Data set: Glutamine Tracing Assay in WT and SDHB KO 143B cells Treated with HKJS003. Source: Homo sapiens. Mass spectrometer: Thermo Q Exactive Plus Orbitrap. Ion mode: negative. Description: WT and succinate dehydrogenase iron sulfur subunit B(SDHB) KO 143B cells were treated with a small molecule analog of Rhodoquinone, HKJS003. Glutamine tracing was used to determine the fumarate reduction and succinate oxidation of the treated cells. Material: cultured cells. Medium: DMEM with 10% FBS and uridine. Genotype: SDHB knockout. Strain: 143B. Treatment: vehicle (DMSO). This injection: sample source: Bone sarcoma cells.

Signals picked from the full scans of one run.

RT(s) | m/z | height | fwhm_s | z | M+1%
405 | 105.018 | 5.7e4 | 9 | - | -
407 | 119.065 | 8.3e4 | 4 | - | -
407 | 145.086 | 6.8e4 | 20 | - | -
407 | 396.146 | 6.6e4 | 23 | - | -
407 | 116.062 | 6.1e4 | 10 | - | -
407 | 139.014 | 6.0e4 | 9 | - | -
408 | 115.052 | 3.9e5 | 14 | - | -
408 | 118.062 | 2.6e5 | 13 | - | -
408 | 218.022 | 1.4e5 | 24 | - | -
408 | 176.057 | 1.2e5 | 9 | - | -
408 | 608.162 | 9.0e4 | 16 | - | -
408 | 76.987 | 8.0e4 | 7 | - | -
408 | 141.066 | 7.7e4 | 22 | - | -
408 | 100.998 | 7.1e4 | 6 | - | -
408 | 151.039 | 6.2e4 | 9 | - | -
408 | 190.062 | 6.2e4 | 9 | - | -
409 | 116.024 | 3.6e5 | 10 | - | -
409 | 196.062 | 3.0e5 | 13 | - | -
409 | 117.065 | 2.8e5 | 16 | - | -
409 | 117.020 | 2.8e5 | 7 | - | -
409 | 94.003 | 2.7e5 | 9 | - | -
409 | 191.057 | 2.4e5 | 11 | - | -
409 | 187.108 | 2.2e5 | 13 | - | -
409 | 150.055 | 2.0e5 | 10 | - | -
409 | 147.030 | 2.0e5 | 10 | - | -
409 | 203.057 | 1.7e5 | 7 | - | -
409 | 243.100 | 1.6e5 | 9 | - | -
409 | 229.084 | 1.6e5 | 3 | - | -
409 | 135.019 | 1.6e5 | 10 | - | -
409 | 242.105 | 1.5e5 | 3 | - | -
409 | 137.046 | 1.4e5 | 10 | - | -
409 | 230.105 | 1.4e5 | 10 | - | -
409 | 212.057 | 1.4e5 | 10 | - | -
409 | 188.094 | 1.3e5 | 11 | - | -
409 | 172.070 | 1.3e5 | 19 | - | -
409 | 115.029 | 1.2e5 | 11 | - | -
409 | 218.068 | 1.2e5 | 10 | - | -
409 | 223.074 | 1.2e5 | 10 | - | -
409 | 201.089 | 1.1e5 | 6 | - | -
409 | 123.030 | 1.1e5 | 11 | - | -
